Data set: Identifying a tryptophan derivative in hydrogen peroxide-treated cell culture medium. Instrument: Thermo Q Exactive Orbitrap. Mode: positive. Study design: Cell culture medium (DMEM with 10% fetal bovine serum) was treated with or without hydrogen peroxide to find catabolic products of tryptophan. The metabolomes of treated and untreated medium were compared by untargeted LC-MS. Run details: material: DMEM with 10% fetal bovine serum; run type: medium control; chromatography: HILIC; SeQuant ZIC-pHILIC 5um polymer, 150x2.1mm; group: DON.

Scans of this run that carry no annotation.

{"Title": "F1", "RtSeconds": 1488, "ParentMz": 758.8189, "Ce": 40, "mz_array": [76.0482, 128.9534, 157.0799, 519.8202, 541.8182, 679.3660, 709.7067], "intensity_array": [29, 91, 37, 51, 100, 41, 46]}

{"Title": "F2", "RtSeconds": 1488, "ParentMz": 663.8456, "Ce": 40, "mz_array": [63.0795, 128.9535, 157.0777, 186.9296, 446.8449, 651.4505], "intensity_array": [22, 41, 34, 25, 100, 27]}

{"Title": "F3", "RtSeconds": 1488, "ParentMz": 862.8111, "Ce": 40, "mz_array": [128.9536, 133.8409, 152.1782, 226.1979, 279.2620, 310.7903, 353.4040, 357.8069, 552.8079, 557.6265, 614.8102, 785.0622], "intensity_array": [57, 19, 19, 21, 19, 20, 20, 19, 100, 23, 35, 19]}

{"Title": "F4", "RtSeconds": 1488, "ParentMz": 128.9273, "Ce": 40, "mz_array": [61.9745, 62.9824, 67.4383, 76.1594], "intensity_array": [12, 100, 5, 5]}

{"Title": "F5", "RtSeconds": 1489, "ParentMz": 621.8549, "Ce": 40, "mz_array": [169.0268, 279.2538, 385.0925, 386.1088, 435.8566, 465.6694, 613.6597], "intensity_array": [53, 49, 52, 51, 100, 56, 65]}

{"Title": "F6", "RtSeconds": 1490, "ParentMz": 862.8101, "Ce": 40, "mz_array": [128.9538, 138.8596, 180.0129, 210.8771, 322.1523, 552.8073, 710.5985], "intensity_array": [52, 21, 26, 24, 23, 100, 45]}

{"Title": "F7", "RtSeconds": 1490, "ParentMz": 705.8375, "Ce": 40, "mz_array": [54.0245, 105.0931, 128.9540, 133.8431, 193.2013, 226.2048, 353.4119, 402.6843], "intensity_array": [40, 42, 100, 64, 45, 41, 52, 40]}

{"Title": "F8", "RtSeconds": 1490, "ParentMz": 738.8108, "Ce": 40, "mz_array": [58.8977, 77.0577, 102.9911, 116.0805, 128.9539, 452.7379, 506.9043, 552.8083], "intensity_array": [22, 23, 23, 22, 80, 24, 25, 100]}

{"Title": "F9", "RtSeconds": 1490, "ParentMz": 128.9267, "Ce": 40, "mz_array": [61.9744, 62.9824, 109.9848], "intensity_array": [8, 100, 6]}

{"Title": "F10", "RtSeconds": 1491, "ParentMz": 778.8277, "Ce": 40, "mz_array": [128.9531, 203.8406, 486.8407, 530.5209, 530.8253, 710.2969], "intensity_array": [61, 17, 100, 18, 71, 22]}

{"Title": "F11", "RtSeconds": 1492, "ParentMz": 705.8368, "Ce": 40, "mz_array": [56.5447, 62.8196, 65.1392, 147.2114, 161.6337, 175.5363, 187.4708, 319.2735, 373.1798, 461.6140, 466.8419], "intensity_array": [46, 37, 38, 38, 39, 42, 42, 42, 43, 58, 100]}

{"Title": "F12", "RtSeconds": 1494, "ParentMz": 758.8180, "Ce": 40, "mz_array": [70.8901, 128.9533, 149.8195, 238.1893, 407.7733, 541.8139, 593.5871], "intensity_array": [73, 97, 88, 100, 79, 91, 91]}

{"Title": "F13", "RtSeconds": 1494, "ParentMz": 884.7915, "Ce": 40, "mz_array": [83.9708, 128.9532, 133.8470, 154.1756, 206.8126, 208.8752, 438.2554, 592.7975, 605.7913, 628.3147, 636.7800, 710.5826], "intensity_array": [37, 89, 40, 37, 38, 35, 41, 51, 42, 46, 53, 100]}

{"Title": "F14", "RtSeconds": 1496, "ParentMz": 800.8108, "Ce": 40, "mz_array": [72.0342, 87.9291, 128.9538, 353.4367, 552.8102, 709.6262], "intensity_array": [18, 18, 39, 17, 100, 30]}

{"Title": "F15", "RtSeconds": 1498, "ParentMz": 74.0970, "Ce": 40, "mz_array": [50.5547, 59.6088, 69.5543, 74.0971], "intensity_array": [3, 3, 3, 100]}

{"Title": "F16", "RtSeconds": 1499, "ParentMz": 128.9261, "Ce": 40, "mz_array": [61.9745, 62.9824, 82.8857], "intensity_array": [11, 100, 6]}

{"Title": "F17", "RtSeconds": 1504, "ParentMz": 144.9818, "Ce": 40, "mz_array": [62.9299, 89.4703, 105.3249, 121.9662, 130.0274], "intensity_array": [75, 32, 35, 100, 27]}

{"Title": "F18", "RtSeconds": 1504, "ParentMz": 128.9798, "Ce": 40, "mz_array": [62.9269, 62.9824, 65.5155, 71.4375, 77.1451, 92.5945, 94.6737, 112.4878], "intensity_array": [5, 100, 5, 5, 6, 6, 5, 6]}

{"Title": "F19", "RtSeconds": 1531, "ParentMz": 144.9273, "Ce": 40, "mz_array": [62.9297, 68.8981, 71.8877, 112.8878, 121.9663, 144.9280], "intensity_array": [61, 4, 3, 3, 100, 3]}

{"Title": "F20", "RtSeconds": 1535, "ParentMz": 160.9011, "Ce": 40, "mz_array": [53.6752, 54.2991, 64.8575, 70.3824, 81.7118, 83.2851, 93.5909, 105.5936, 109.2884, 112.1605, 157.0790, 160.9018], "intensity_array": [47, 50, 49, 45, 50, 47, 57, 49, 55, 57, 61, 100]}

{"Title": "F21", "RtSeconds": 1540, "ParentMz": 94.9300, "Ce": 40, "mz_array": [55.0249, 77.9648, 94.9300], "intensity_array": [17, 17, 100]}

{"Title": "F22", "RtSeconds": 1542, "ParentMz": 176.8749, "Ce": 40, "mz_array": [60.4505, 91.4567, 131.3882, 176.8752], "intensity_array": [2, 2, 2, 100]}

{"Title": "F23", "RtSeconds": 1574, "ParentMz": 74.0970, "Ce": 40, "mz_array": [74.0971], "intensity_array": [100]}

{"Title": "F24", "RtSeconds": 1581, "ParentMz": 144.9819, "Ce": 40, "mz_array": [51.8740, 69.6140, 79.0340, 80.3631, 121.9666, 123.6974, 130.8044, 142.4666], "intensity_array": [25, 25, 25, 30, 100, 26, 25, 28]}

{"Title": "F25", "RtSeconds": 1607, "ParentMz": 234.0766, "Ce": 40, "mz_array": [51.0014, 144.9933, 157.0737, 234.0774], "intensity_array": [27, 44, 29, 100]}

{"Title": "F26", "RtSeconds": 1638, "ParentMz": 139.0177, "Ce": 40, "mz_array": [57.3564, 93.0445, 117.7143], "intensity_array": [87, 100, 93]}

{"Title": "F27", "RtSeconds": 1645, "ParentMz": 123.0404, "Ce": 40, "mz_array": [100.0248, 118.0350], "intensity_array": [100, 88]}

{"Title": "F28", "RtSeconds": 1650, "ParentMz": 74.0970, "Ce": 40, "mz_array": [58.8245, 64.0799, 69.2000, 70.5025, 74.0971], "intensity_array": [2, 2, 2, 3, 100]}

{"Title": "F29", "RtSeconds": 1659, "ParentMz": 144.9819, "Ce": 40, "mz_array": [50.8688, 51.2893, 51.6995, 56.5459, 59.9625, 62.9297, 68.5197, 73.5549, 93.7823, 94.3165, 100.5270, 121.9661], "intensity_array": [27, 29, 27, 30, 29, 52, 27, 32, 28, 30, 46, 100]}

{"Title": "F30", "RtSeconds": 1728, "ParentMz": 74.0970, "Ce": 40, "mz_array": [52.5876, 54.3495, 57.8616, 67.6505, 69.8202, 74.0971], "intensity_array": [3, 3, 3, 2, 3, 100]}

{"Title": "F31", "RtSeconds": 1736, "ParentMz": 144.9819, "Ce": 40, "mz_array": [58.6717, 62.9299, 63.9773, 78.5787, 90.2669, 95.3254, 106.4056, 115.4045, 121.9666], "intensity_array": [24, 44, 25, 25, 27, 26, 29, 36, 100]}

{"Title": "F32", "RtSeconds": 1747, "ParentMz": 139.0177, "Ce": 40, "mz_array": [61.7652, 65.4609, 69.8234, 71.2782, 133.8486], "intensity_array": [69, 72, 65, 70, 100]}
